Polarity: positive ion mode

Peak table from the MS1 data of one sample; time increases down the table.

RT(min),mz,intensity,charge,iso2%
3.37,115.967,1.2e1,-,-
3.37,524.755,2.0e1,-,-
3.38,114.096,1.4e1,-,-
3.39,100.513,9.1e0,-,-
3.40,102.093,2.4e1,-,-
3.42,128.958,4.9e1,-,-
3.42,112.960,1.2e1,-,-
3.42,128.955,4.2e1,-,-
3.45,186.966,2.2e1,-,-
3.48,154.998,1.7e1,-,-
3.48,114.970,1.4e1,-,-
3.48,112.021,8.3e0,-,-
3.49,115.971,1.3e1,-,-
3.50,111.021,2.4e1,-,-
3.51,139.974,1.1e1,-,-
3.51,100.510,8.8e0,-,-
3.52,141.963,5.5e1,-,-
3.52,158.008,1.9e1,-,-
3.53,112.016,1.3e1,-,-
3.55,342.185,2.3e1,-,-
3.56,279.145,3.3e1,-,-
3.57,130.970,3.9e1,-,-
3.57,117.947,1.1e1,-,-
3.58,158.004,1.2e1,-,-
3.58,142.972,8.1e0,-,-
3.59,295.139,3.3e1,-,-
3.60,634.078,5.1e1,-,-
3.60,579.147,4.5e1,-,-
3.60,603.142,4.1e1,-,-
3.60,635.088,3.6e1,-,-
3.60,564.147,2.7e1,-,-
3.60,614.147,2.4e1,-,-
3.60,611.131,8.4e0,-,-
3.61,597.161,2.6e1,-,-
3.61,115.970,1.2e1,-,-
3.63,102.095,1.2e1,-,-
3.64,128.956,3.5e1,-,-
3.64,155.006,1.6e1,-,-
3.64,112.019,1.5e1,-,-
3.65,111.986,1.6e1,-,-
